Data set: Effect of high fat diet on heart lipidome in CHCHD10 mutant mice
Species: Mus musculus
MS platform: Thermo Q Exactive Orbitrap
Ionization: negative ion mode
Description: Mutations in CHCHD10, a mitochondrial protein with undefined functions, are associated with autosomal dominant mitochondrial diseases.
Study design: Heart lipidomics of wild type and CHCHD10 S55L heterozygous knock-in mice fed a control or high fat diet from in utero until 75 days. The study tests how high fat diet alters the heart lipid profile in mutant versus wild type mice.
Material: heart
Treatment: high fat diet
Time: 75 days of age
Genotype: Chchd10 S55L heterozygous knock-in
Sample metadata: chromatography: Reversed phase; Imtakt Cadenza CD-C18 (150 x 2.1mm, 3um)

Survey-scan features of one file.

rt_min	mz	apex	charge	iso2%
6.51	543.296	1.9e5	1	28
6.51	552.319	1.6e5	-	-
6.51	1013.729	1.3e5	1	-
6.51	931.579	1.3e5	1	-
6.51	637.287	1.3e5	-	-
6.51	574.317	1.2e5	-	-
6.51	531.347	1.2e5	-	-
6.51	584.359	1.2e5	-	-
6.51	1061.651	1.0e5	-	-
6.51	638.305	8.9e4	-	-
6.51	992.660	8.7e4	-	-
6.51	1009.640	7.7e4	-	-
6.51	548.334	7.6e4	-	-
6.51	1074.674	6.5e4	-	-
6.51	673.284	6.4e4	-	-
6.51	692.318	6.3e4	-	-
6.51	485.052	5.4e4	-	-
6.51	953.561	5.1e4	-	-
6.52	993.665	5.8e5	1	15
6.52	583.315	4.5e5	1	-
6.52	447.092	4.2e5	1	-
6.52	401.086	3.5e5	1	-
6.52	489.277	2.4e5	1	-
6.52	999.642	1.5e5	1	-
6.52	626.266	1.4e5	-	-
6.52	329.047	1.3e5	-	-
6.52	689.300	1.3e5	-	-
6.52	585.262	1.0e5	1	54
6.52	682.256	9.7e4	-	-
6.52	288.292	9.5e4	-	-
6.52	1071.595	9.4e4	-	-
6.52	1002.594	7.3e4	-	-
6.52	549.308	6.4e4	-	-
6.52	630.262	6.3e4	-	-
6.52	485.615	5.6e4	-	-
6.52	221.154	5.4e4	-	-
6.54	614.269	4.0e5	1	-
6.54	576.271	3.0e5	1	-
6.54	608.253	2.5e5	1	-
6.54	562.254	2.4e5	-	-
6.54	970.677	1.7e5	-	-
6.54	598.253	1.7e5	-	-
6.54	1054.609	1.5e5	1	-
6.54	963.633	1.2e5	-	-
6.54	536.253	1.2e5	-	-
6.54	281.248	1.1e5	-	-
6.54	676.239	1.1e5	-	-
6.54	1084.597	9.4e4	-	-
6.54	1472.963	8.8e4	-	-
6.54	483.325	8.1e4	-	-
6.54	631.260	8.0e4	-	-
6.54	623.218	7.1e4	-	-
6.54	650.950	6.5e4	-	-
6.54	666.241	6.4e4	-	-
6.54	294.179	5.3e4	-	-
6.54	439.273	5.2e4	-	-
6.56	979.577	4.1e5	1	-
6.56	504.309	2.5e5	1	-
6.56	619.222	1.2e5	1	-
6.56	578.219	1.1e5	1	-
6.56	579.246	6.5e4	-	-
6.56	506.289	5.9e4	-	-
6.56	362.875	5.7e4	-	-
6.56	633.268	5.4e4	-	-
6.58	231.932	2.6e5	-	-
6.58	265.148	7.7e4	-	-
6.58	630.242	7.6e4	-	-
6.58	690.005	6.5e4	-	-
6.60	1107.648	3.0e5	1	25
6.60	1085.665	2.9e5	1	-
6.60	1078.617	2.8e5	1	24
6.60	683.281	2.2e5	-	-
6.60	957.636	1.3e5	1	-
6.60	700.272	8.3e4	-	-
6.60	419.257	8.2e4	-	-
6.60	514.307	7.7e4	-	-
6.60	626.226	6.7e4	-	-
6.60	1116.576	6.6e4	-	-
6.60	1175.633	5.8e4	-	-
6.60	660.312	5.2e4	-	-
6.62	1100.603	4.3e5	1	24
6.62	729.279	2.9e5	1	-
6.62	592.325	2.7e5	1	-
6.62	464.314	2.3e5	1	-
6.62	698.239	1.5e5	-	-
6.62	797.266	1.5e5	1	-
6.62	697.356	1.1e5	1	-
6.62	1168.591	1.1e5	1	-
6.62	568.325	8.7e4	-	-
6.62	576.308	8.5e4	-	-
6.62	697.289	7.8e4	-	-
6.62	599.709	7.3e4	-	-
6.62	688.209	7.0e4	-	-
6.62	1120.669	6.2e4	-	-
6.64	735.296	5.1e5	1	9
6.64	1221.629	3.9e5	1	20
6.64	699.244	1.8e5	1	39
6.64	1078.662	1.4e5	1	-
6.64	751.269	1.4e5	-	-
6.64	594.342	1.2e5	1	-
6.64	694.243	1.2e5	1	-
6.64	1094.653	9.0e4	1	-
6.64	767.234	8.6e4	-	-
6.64	725.266	7.9e4	-	-
6.64	758.423	7.3e4	-	-
6.64	1185.579	7.0e4	-	-
6.64	1289.615	6.1e4	-	-
6.64	1237.599	6.1e4	-	-
6.64	663.290	5.3e4	-	-
6.66	684.299	5.6e5	1	10
6.66	719.280	2.6e5	1	-
6.66	657.280	1.9e5	1	31
6.66	511.304	1.9e5	1	-
6.66	695.428	1.6e5	1	-
6.66	803.283	1.6e5	-	-
6.66	752.285	1.5e5	1	-
6.66	248.922	1.0e5	-	-
6.66	1124.629	8.3e4	-	-
6.66	819.257	6.9e4	-	-
6.66	769.234	5.2e4	-	-
6.68	787.267	8.6e4	-	-
6.68	557.362	7.6e4	1	-
6.68	580.361	5.6e4	-	-
6.70	681.297	3.1e5	1	-
6.70	671.268	1.9e5	1	42
6.70	595.319	1.1e5	-	-
6.70	804.256	5.2e4	-	-
6.72	609.278	6.1e4	-	-
6.74	537.321	5.9e4	-	-
6.74	459.295	5.0e4	1	-
6.76	550.352	4.4e5	1	6
6.76	475.246	5.9e4	1	-
6.78	504.310	3.6e5	1	-
6.78	621.335	2.8e5	-	-
6.78	548.303	7.1e4	1	27
6.78	543.341	5.0e4	1	-
6.80	622.336	2.0e5	1	7
6.80	571.337	7.4e4	1	-
6.80	494.326	5.0e4	1	-
6.86	620.358	1.5e5	1	-
6.88	580.362	9.2e4	1	-
6.90	552.368	3.8e5	1	7
6.90	873.575	3.8e5	1	15
6.90	494.242	1.7e5	1	35
6.90	588.233	1.2e5	-	-
6.90	634.229	1.1e5	1	-
6.90	624.230	8.0e4	1	-
6.90	536.208	7.5e4	1	38
6.90	694.430	7.5e4	-	-
6.90	562.230	7.2e4	-	-
6.90	980.534	6.6e4	1	-
6.90	702.217	6.4e4	1	-
6.90	656.220	6.4e4	-	-
6.90	918.990	5.7e4	-	-
6.90	641.220	5.5e4	1	-
6.92	521.261	6.2e5	1	6
6.92	572.259	4.7e5	1	6
6.92	895.557	3.1e5	1	14
6.92	534.261	2.6e5	1	-
6.92	556.243	2.2e5	1	4
6.92	566.242	1.9e5	1	-
6.92	640.247	1.9e5	1	-
6.92	579.292	1.9e5	1	-
6.92	520.245	1.7e5	-	-
6.92	589.251	1.2e5	1	-
6.92	596.283	9.6e4	1	-
6.92	963.544	7.4e4	1	-
6.92	657.239	6.2e4	1	-
6.92	708.234	6.1e4	-	-
6.92	970.578	6.0e4	1	-
6.92	577.212	5.9e4	1	-
6.92	948.596	5.8e4	1	-
6.92	581.205	5.7e4	-	-
6.92	606.241	5.6e4	-	-
6.94	537.235	8.7e4	-	-
6.94	508.305	5.8e4	1	-
6.94	520.385	5.5e4	-	-
6.94	647.280	4.9e4	1	-
6.96	956.121	7.1e4	1	-
7.02	283.264	9.4e4	1	-
7.02	472.365	6.2e4	1	-
7.02	899.592	5.7e4	1	27
7.04	574.317	1.1e5	1	-
7.04	534.282	9.4e4	1	-
7.04	921.573	5.3e4	1	-
7.06	547.278	3.5e5	1	5
7.06	582.259	1.2e5	1	-
7.06	592.258	1.1e5	1	-
7.06	666.262	9.5e4	1	-
7.06	660.246	7.0e4	-	-
7.08	598.275	2.7e5	1	6
7.08	438.300	1.9e5	1	-
7.08	309.280	1.5e5	1	-
7.08	560.277	1.5e5	1	-
7.08	925.607	1.1e5	1	-
7.08	498.381	1.1e5	1	-
7.08	520.259	8.8e4	-	-
7.08	546.261	8.7e4	-	-
7.08	615.266	8.1e4	1	-
7.08	947.588	7.7e4	-	-
7.08	614.248	6.5e4	-	-
7.08	650.246	5.5e4	1	-
7.14	492.310	5.4e4	1	-
7.16	271.228	2.6e5	1	-
7.18	636.351	4.4e5	1	6
7.18	585.353	2.4e5	1	5
7.18	704.338	1.3e5	1	-
7.18	508.341	1.1e5	1	-
7.18	558.334	9.8e4	1	-
7.18	620.335	9.5e4	-	-
7.18	653.342	7.2e4	1	-
7.18	772.325	5.8e4	1	-
7.18	688.322	5.2e4	1	-
7.18	626.322	5.1e4	1	31
7.20	464.316	1.4e5	1	-
7.22	550.318	2.1e5	1	-
7.22	523.299	7.5e4	-	-
7.26	594.379	1.4e5	1	7
7.34	626.349	7.3e4	1	-
7.38	419.257	5.0e4	-	-
7.40	721.328	1.6e5	-	-
7.40	576.332	1.5e5	-	-
7.40	654.344	1.1e5	-	-
7.40	689.324	8.4e4	-	-
7.40	705.311	8.1e4	-	-
7.40	580.326	7.7e4	-	-
7.40	789.314	6.5e4	-	-
7.40	782.281	5.7e4	-	-
7.42	365.230	1.2e5	-	-
7.42	450.299	1.1e5	-	-
7.42	627.326	9.0e4	-	-
7.42	594.342	8.8e4	-	-
7.44	293.176	3.2e5	-	-
7.44	1228.706	2.5e5	-	-
7.44	513.337	1.2e5	-	-
7.46	608.356	2.8e5	1	-
7.46	1221.682	2.3e5	1	-
7.46	1144.699	2.2e5	1	-
7.46	1151.685	6.5e4	-	-
7.48	621.337	3.1e5	-	-
7.48	1082.701	3.0e5	1	-
7.48	1175.687	2.6e5	-	-
7.48	717.294	1.9e5	-	-
7.48	1289.668	1.4e5	-	-
7.48	367.264	6.5e4	-	-
7.48	1239.660	5.6e4	-	-
7.50	713.284	2.7e5	-	-
7.50	568.719	2.4e5	-	-
7.50	283.264	2.0e5	-	-
7.50	612.389	1.9e5	-	-
7.50	271.228	1.9e5	-	-
7.50	1191.647	1.8e5	-	-
7.50	1527.034	6.9e4	-	-
7.50	294.179	6.4e4	-	-
7.50	656.377	6.0e4	-	-
7.52	652.324	5.1e5	-	-
7.52	568.399	5.1e5	-	-
7.52	1003.673	4.7e5	1	-
7.52	568.422	3.2e5	-	-
7.52	1143.695	2.9e5	-	-
7.52	568.708	1.6e5	-	-
7.52	1150.686	1.2e5	-	-
7.54	698.320	5.0e5	1	-
7.54	1081.697	3.6e5	-	-
7.54	1176.698	3.5e5	1	14
7.54	716.292	2.6e5	-	-
7.54	1162.721	1.3e5	-	-
7.54	1190.642	1.2e5	-	-
7.54	709.440	1.1e5	-	-
7.54	1223.689	7.8e4	-	-
7.54	727.337	7.6e4	-	-
7.56	1227.701	4.1e5	-	-
7.56	682.343	1.6e5	-	-
7.56	755.296	1.0e5	-	-
7.56	236.105	9.4e4	-	-
7.56	611.368	9.0e4	-	-
7.56	1290.672	8.1e4	-	-
7.58	594.378	6.0e5	1	-
7.58	766.308	2.3e5	-	-
7.58	714.292	1.9e5	-	-
7.58	1149.684	1.6e5	-	-
7.58	506.324	1.6e5	1	-
7.58	1211.685	1.3e5	1	-
7.58	1243.674	1.2e5	1	-
7.58	782.280	1.1e5	-	-
7.58	736.278	9.0e4	-	-
7.58	1295.688	8.6e4	1	-
7.58	718.290	8.5e4	-	-
7.58	834.532	6.3e4	-	-
7.58	709.290	6.0e4	-	-
7.58	1259.635	6.0e4	-	-
7.58	647.349	5.6e4	-	-
7.58	669.409	5.3e4	-	-
7.60	653.341	4.7e5	1	-
7.60	626.320	3.2e5	1	34
7.60	688.321	3.0e5	1	-
7.60	720.311	2.2e5	-	-
7.60	1229.707	8.5e4	-	-
7.60	622.339	7.6e4	-	-
7.60	309.171	7.2e4	-	-
7.60	738.275	6.6e4	1	-
7.60	1217.670	6.4e4	-	-
7.60	1279.670	5.2e4	-	-
7.60	684.333	5.0e4	-	-
7.61	772.324	2.6e5	1	-
7.61	603.114	2.5e5	1	-
7.61	513.064	2.0e5	-	-
7.61	721.327	1.8e5	-	-
7.61	694.307	1.1e5	-	-
7.61	756.308	1.1e5	-	-
7.61	781.273	1.1e5	-	-
7.61	834.295	1.0e5	1	-
7.61	788.299	9.7e4	-	-
7.61	643.311	6.7e4	-	-
7.61	329.047	5.7e4	-	-
7.63	450.299	3.8e5	1	-
7.63	593.085	9.2e4	1	51
7.63	789.314	8.3e4	-	-
7.63	705.310	8.0e4	-	-
7.63	670.330	6.6e4	-	-
7.63	669.314	5.5e4	-	-
7.63	683.327	5.3e4	-	-
7.65	620.104	4.3e5	1	17
7.65	564.332	1.4e5	-	-
7.65	671.101	6.6e4	1	-
7.69	575.329	9.8e4	-	-
7.69	692.451	5.3e4	-	-
7.71	323.259	1.7e5	1	-
7.73	602.348	3.2e5	1	-
7.73	1071.661	2.4e5	1	-
7.73	1088.649	1.5e5	-	-
7.73	606.255	1.0e5	-	-
7.73	627.259	1.0e5	-	-
7.73	752.260	8.1e4	-	-
7.73	1139.650	7.6e4	-	-
7.73	576.332	7.4e4	-	-
7.73	578.346	6.9e4	-	-
7.75	566.291	4.6e5	-	-
7.75	632.258	2.1e5	-	-
7.75	984.151	1.4e5	-	-
7.75	648.223	1.2e5	-	-
7.75	685.276	9.1e4	-	-
7.75	1062.566	8.9e4	-	-
7.75	679.259	7.5e4	-	-
7.75	1078.541	7.4e4	-	-
7.75	606.180	6.8e4	-	-
7.75	634.279	6.4e4	-	-
7.75	605.324	6.0e4	-	-
7.77	580.234	3.9e5	1	-
7.77	1005.592	1.9e5	1	-
7.77	611.271	1.9e5	-	-
7.77	1484.990	1.8e5	1	-
7.77	1059.602	1.8e5	-	-
7.77	1506.969	1.1e5	1	-
7.77	1082.529	1.0e5	-	-
7.79	999.583	4.5e5	1	26
7.79	283.263	4.3e5	-	-
7.79	564.287	2.6e5	-	-
7.79	1045.579	2.5e5	-	-
7.79	1480.893	2.2e5	1	21
7.79	628.240	1.8e5	-	-
7.79	570.279	1.8e5	-	-
7.79	1051.525	1.6e5	1	23
7.79	1046.596	1.6e5	1	-
7.79	544.280	1.5e5	1	-
7.79	1502.876	1.4e5	-	-
7.79	1120.586	1.4e5	-	-
7.79	1025.597	1.3e5	-	-
7.81	1486.906	3.6e5	1	37
7.81	231.932	3.2e5	-	-
7.81	667.395	2.8e5	1	-
7.81	1014.538	2.8e5	1	-
7.81	625.230	2.5e5	1	-
7.81	480.035	2.5e5	-	-
7.81	672.336	2.4e5	-	-
7.81	1081.585	2.4e5	1	-
7.81	543.305	1.8e5	1	-
7.81	1063.555	1.3e5	-	-
7.81	640.268	1.1e5	-	-
7.81	567.293	1.1e5	-	-
7.81	1540.917	8.3e4	1	-
7.81	362.875	4.9e4	-	-
7.83	1051.596	5.2e5	1	25
7.83	1495.856	1.6e5	1	94
7.83	1113.567	1.3e5	-	-
7.83	668.256	1.3e5	-	-
7.83	582.236	1.3e5	1	35
7.83	822.426	1.2e5	-	-
7.83	1060.606	1.0e5	-	-
7.83	607.171	9.9e4	-	-
7.83	634.882	8.1e4	-	-
7.85	1119.584	1.8e5	-	-
7.85	1067.568	1.3e5	-	-
7.85	610.373	1.1e5	-	-
7.85	1562.901	7.2e4	1	-
7.87	564.269	4.9e5	-	-
7.87	550.303	2.7e5	-	-
7.87	1068.584	2.7e5	1	-
7.87	678.255	2.5e5	-	-
7.87	581.261	1.7e5	-	-
